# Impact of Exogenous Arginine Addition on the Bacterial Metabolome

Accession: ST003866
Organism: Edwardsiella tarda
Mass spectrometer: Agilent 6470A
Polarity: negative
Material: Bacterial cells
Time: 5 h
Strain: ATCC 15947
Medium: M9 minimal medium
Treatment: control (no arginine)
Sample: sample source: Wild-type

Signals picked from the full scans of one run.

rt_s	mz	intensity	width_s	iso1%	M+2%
344	248.999	1.9e6	34	-	-
344	206.081	1.6e6	4	-	-
344	159.044	1.2e6	4	-	-
344	333.056	1.1e6	3	-	-
344	231.123	1.0e6	3	-	-
344	133.922	9.2e5	45	-	-
344	356.255	8.5e5	3	-	-
344	303.048	8.2e5	2	-	-
344	317.114	7.0e5	7	-	-
344	457.266	6.0e5	12	-	-
344	299.078	4.9e6	4	16	-
344	255.026	3.3e6	28	-	-
344	152.996	2.4e6	39	-	-
344	345.119	1.9e6	4	-	-
344	441.308	1.7e6	5	-	-
344	225.074	1.1e6	4	-	-
344	158.986	8.0e5	40	-	-
344	859.926	6.5e5	3	-	-
344	367.066	6.5e5	2	-	-
345	199.058	4.4e6	4	-	-
345	866.359	3.8e6	4	56	-
345	317.004	3.8e6	63	-	-
345	299.113	8.8e5	3	-	-
345	267.046	8.6e5	3	-	-
345	1076.062	8.3e5	3	128	-
345	167.011	5.6e5	10	-	-
345	295.040	5.5e5	7	-	-
346	119.049	5.3e6	4	-	-
346	147.044	4.5e6	4	-	-
346	498.329	2.2e6	4	-	-
346	363.027	2.0e6	50	-	-
346	471.282	2.0e6	5	-	-
346	301.030	1.8e6	4	-	-
346	888.341	9.5e5	2	-	-
346	696.394	9.2e5	3	-	-
346	309.978	9.0e5	3	-	-
346	1019.867	8.8e5	3	92	-
346	496.937	8.6e5	10	-	-
346	166.013	8.4e5	3	-	-
346	645.304	8.0e5	6	-	-
346	161.002	6.9e5	30	-	-
346	286.994	4.0e6	56	-	-
346	349.011	3.9e6	50	-	-
346	301.011	3.7e6	40	-	-
346	274.995	3.6e6	49	-	-
346	154.991	3.1e6	28	-	-
346	231.027	2.7e6	4	-	-
346	202.109	2.1e6	4	-	-
346	198.982	1.4e6	17	-	-
346	219.951	1.4e6	49	-	-
346	205.029	1.3e6	33	-	-
346	327.988	1.2e6	4	-	-
346	345.037	1.1e6	28	-	-
346	261.134	1.1e6	5	-	-
346	217.107	1.1e6	4	-	-
346	314.008	8.5e5	2	-	-
346	205.047	7.6e5	2	-	-
346	245.150	7.3e5	2	-	-
346	256.155	7.1e5	2	-	-
346	155.011	6.7e5	21	-	-
346	116.951	6.7e5	22	-	-
346	253.030	6.7e5	22	-	-
346	415.040	6.4e5	11	-	-
346	790.401	6.3e5	2	-	-
346	274.020	6.1e5	13	-	-
346	245.024	6.0e5	23	-	-
347	273.035	5.7e6	4	-	-
347	242.989	2.5e6	14	-	-
347	207.004	2.3e6	18	-	-
347	359.124	2.2e6	4	-	-
347	232.097	2.0e6	5	-	-
347	228.993	1.9e6	11	-	-
347	341.023	1.7e6	5	-	-
347	159.065	1.4e6	6	-	-
347	284.981	1.3e6	16	-	-
347	159.102	1.1e6	4	-	-
347	115.075	1.1e6	3	-	-
347	246.983	9.6e5	22	-	-
347	260.004	8.3e5	16	-	-
347	283.083	3.7e6	4	-	-
347	684.337	2.1e6	4	-	-
347	200.128	2.0e6	4	-	-
348	170.986	4.4e6	32	-	-
348	118.926	1.6e6	132	-	-
348	201.076	1.3e6	4	-	-
348	189.076	7.7e5	4	-	-
348	285.028	7.6e5	3	-	-
348	183.007	5.8e5	39	-	-
349	225.007	2.2e6	5	-	-
349	227.092	1.7e6	4	-	-
349	192.928	1.6e6	70	-	-
349	128.996	1.2e6	58	-	-
349	135.005	1.2e6	22	-	-
349	103.919	1.0e6	46	-	-
349	132.867	9.0e5	13	-	-
349	137.001	9.0e5	22	-	-
349	302.985	8.6e5	4	-	-
349	181.050	7.8e5	3	-	-
349	151.075	7.7e5	2	-	-
349	124.015	7.1e5	4	-	-
349	239.096	6.7e5	11	-	-
349	261.851	5.9e5	25	-	-
349	191.013	1.7e6	43	-	-
349	436.971	1.5e6	19	-	-
349	371.900	1.3e6	41	-	-
349	453.308	1.2e6	4	-	-
349	519.282	9.3e5	3	-	-
349	328.903	7.8e5	15	-	-
349	1060.229	7.7e5	5	-	-
349	238.072	6.6e5	2	-	-
349	113.007	6.2e5	14	-	-
349	482.975	6.1e5	2	-	-
350	230.082	4.6e6	4	15	-
350	570.351	2.8e6	4	-	-
350	239.053	2.3e6	4	-	-
350	298.069	9.5e5	3	-	-
350	1038.247	8.8e5	5	-	-
350	398.158	7.8e5	5	-	-
350	201.054	6.3e5	3	-	-
350	127.075	5.6e6	4	-	-
350	280.952	4.5e6	5	-	-
350	261.036	2.7e6	5	-	-
350	303.026	1.9e6	33	-	-
350	329.022	1.5e6	42	-	-
350	620.294	9.6e5	2	-	-
350	326.903	8.1e5	6	-	-
350	125.001	7.4e5	4	-	-
350	134.864	6.9e5	4	-	-
350	277.030	6.5e5	15	-	-
350	104.994	6.0e5	4	-	-
351	177.055	2.5e6	8	-	-
351	296.980	6.1e5	7	-	-
352	1075.060	3.5e6	4	112	-
352	343.139	3.4e6	4	-	-
352	1086.051	1.1e6	3	-	-
352	215.032	1.0e6	3	-	-
352	378.918	9.9e5	8	-	-
352	338.874	9.0e5	34	-	-
352	210.982	7.7e5	32	-	-
352	238.931	7.6e5	6	-	-
352	230.988	5.1e6	11	-	-
352	210.999	3.4e6	17	-	-
352	114.933	3.1e6	135	-	-
352	178.992	2.7e6	17	-	-
352	173.925	2.4e6	16	-	-
352	146.986	2.2e6	52	-	-
352	253.010	2.1e6	40	-	-
352	283.020	2.1e6	34	-	-
352	169.007	2.0e6	21	-	-
352	221.003	2.0e6	36	-	-
352	151.039	1.8e6	4	-	-
352	297.134	1.7e6	4	-	-
352	211.917	1.3e6	49	-	-
352	137.034	1.3e6	4	-	-
352	227.012	1.3e6	32	-	-
352	289.934	1.2e6	44	-	-
352	149.060	1.2e6	4	-	-
352	243.123	1.2e6	4	-	-
352	258.916	1.1e6	27	-	-
352	117.918	1.1e6	39	-	-
352	352.853	1.1e6	40	-	-
352	269.041	1.1e6	21	-	-
352	147.005	9.6e5	28	-	-
352	116.904	7.0e5	26	-	-
352	104.953	6.5e5	34	-	-
352	194.923	6.3e5	26	-	-
353	333.017	4.3e6	32	-	-
353	289.010	4.1e6	41	-	-
353	190.928	3.8e6	37	-	-
353	198.998	2.7e6	17	-	-
353	287.032	2.7e6	22	-	-
353	197.002	2.4e6	49	-	-
353	166.991	1.8e6	31	-	-
353	108.020	1.6e6	4	-	-
353	231.931	1.5e6	70	-	-
353	193.008	1.4e6	16	-	-
353	200.997	1.3e6	59	-	-
353	159.102	9.6e5	3	-	-
353	286.976	9.0e5	7	-	-
353	203.013	8.9e5	31	-	-
353	219.044	8.4e5	17	-	-
353	187.018	7.7e5	23	-	-
353	357.037	6.5e5	5	-	-
353	377.047	4.3e6	5	-	-
353	225.061	3.6e6	4	-	-
353	271.067	2.4e6	4	-	-
353	245.139	1.2e6	4	-	-
353	168.029	9.1e5	3	-	-
353	166.014	8.3e5	3	-	-
353	405.037	6.8e5	9	-	-
354	277.067	5.1e6	4	-	-
354	125.096	3.4e6	4	-	-
354	196.983	2.1e6	15	-	-
354	345.053	1.9e6	4	-	-
354	155.070	1.5e6	4	-	-
354	380.157	1.2e6	2	-	-
354	201.112	1.2e6	3	-	-
354	332.020	1.1e6	3	-	-
354	413.042	9.6e5	4	-	-
355	173.081	5.7e6	4	-	-
